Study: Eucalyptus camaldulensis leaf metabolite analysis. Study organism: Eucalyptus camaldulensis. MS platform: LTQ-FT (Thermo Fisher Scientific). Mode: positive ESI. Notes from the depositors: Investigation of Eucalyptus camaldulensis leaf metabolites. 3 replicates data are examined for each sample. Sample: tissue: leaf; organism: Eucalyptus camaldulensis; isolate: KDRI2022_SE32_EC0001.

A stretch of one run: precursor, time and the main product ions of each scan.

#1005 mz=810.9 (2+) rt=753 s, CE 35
1222.6	4
1221.6	6
1165.6	10
1164.5	17
1066.5	4
1065.5	7
793.5	7
788.6	8
788.0	12
737.5	9
736.6	100
727.7	4
723.0	7
722.4	8
680.5	26
679.8	31
666.5	7
665.8	6

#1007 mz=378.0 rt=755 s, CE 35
310.0	100

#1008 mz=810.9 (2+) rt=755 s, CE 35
1222.6	5
1221.6	7
1165.6	9
1164.5	18
1065.5	7
994.5	4
793.2	8
788.5	12
787.8	9
737.5	7
736.6	100
728.1	7
722.6	15
680.9	6
680.1	53
666.1	15

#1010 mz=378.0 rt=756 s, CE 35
310.0	100

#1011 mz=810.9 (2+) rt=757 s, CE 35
1221.6	6
1165.6	9
1164.5	16
1065.5	8
994.4	5
793.2	8
788.1	17
736.7	100
727.8	5
722.6	11
680.5	24
679.8	27
666.1	14

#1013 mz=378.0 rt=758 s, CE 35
310.0	100

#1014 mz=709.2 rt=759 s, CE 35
691.2	11
593.2	18
405.1	100
387.2	11
327.1	7

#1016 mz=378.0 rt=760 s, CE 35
309.9	100

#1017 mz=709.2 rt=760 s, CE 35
691.2	13
593.1	17
405.1	100
387.1	11
327.2	8

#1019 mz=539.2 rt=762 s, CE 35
521.2	8
479.1	4
463.2	13
447.2	4
391.2	10
387.1	31
349.2	100
327.2	5

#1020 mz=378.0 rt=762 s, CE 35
310.0	100

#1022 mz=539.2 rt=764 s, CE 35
521.2	8
479.1	4
463.2	13
391.2	11
387.1	33
349.2	100
327.2	5

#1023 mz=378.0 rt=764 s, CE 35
310.0	100

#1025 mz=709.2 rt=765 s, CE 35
691.1	11
593.2	17
405.2	100
387.1	11
327.2	8

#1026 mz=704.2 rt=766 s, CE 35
668.5	11
650.5	7
632.7	5
538.8	6
520.9	31
451.0	17
415.0	6
375.0	4
364.9	100
347.0	36
329.1	15
304.8	5
303.0	6
287.0	25
269.1	7
219.0	43

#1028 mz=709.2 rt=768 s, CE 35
691.2	12
593.1	16
405.1	100
387.2	12
327.1	9

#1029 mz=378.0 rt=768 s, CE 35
310.0	100

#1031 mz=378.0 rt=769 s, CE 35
310.0	100

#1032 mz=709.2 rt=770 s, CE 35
691.2	12
593.1	15
405.1	100
387.2	11
327.2	7

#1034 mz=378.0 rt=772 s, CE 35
310.0	100

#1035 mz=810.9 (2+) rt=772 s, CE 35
1222.6	4
1221.5	8
1165.6	9
1164.5	18
1065.5	7
994.5	4
793.7	8
788.6	8
787.9	11
737.4	7
736.6	100
727.7	5
722.7	16
680.9	5
680.1	52
666.1	14

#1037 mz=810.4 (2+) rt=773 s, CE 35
1222.6	8
1221.6	13
1165.5	14
1164.5	28
1065.5	11
994.4	7
801.7	6
793.5	14
788.1	28
737.0	80
736.4	100
727.7	10
723.1	11
722.4	19
680.5	36
679.8	50
666.5	9
665.9	17

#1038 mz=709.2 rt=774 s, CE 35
691.2	12
593.2	15
405.1	100
387.1	11
327.1	6

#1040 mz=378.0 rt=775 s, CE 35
310.0	100

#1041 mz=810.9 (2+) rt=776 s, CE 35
1222.6	5
1221.6	8
1165.5	9
1164.5	18
1065.5	8
994.5	4
793.2	7
788.1	19
737.4	8
736.6	100
727.7	5
723.0	7
722.4	9
680.1	51
666.1	14

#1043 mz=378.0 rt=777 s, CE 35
310.0	100

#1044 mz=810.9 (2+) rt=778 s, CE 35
1222.6	7
1221.6	11
1165.5	15
1164.5	27
1066.5	6
1065.5	11
994.4	6
801.7	5
793.5	10
788.5	13
787.9	17
737.0	66
736.4	100
727.7	10
722.6	23
680.1	83
666.0	21

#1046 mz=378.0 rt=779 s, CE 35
310.0	100

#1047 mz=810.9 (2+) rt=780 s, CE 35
1222.6	4
1221.6	7
1165.6	9
1164.5	17
1066.5	4
1065.5	8
994.5	4
793.4	5
788.5	9
787.9	12
737.5	8
736.6	100
728.1	4
722.6	15
680.5	26
679.8	31
666.5	6
665.9	9

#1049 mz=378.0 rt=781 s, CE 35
310.0	100
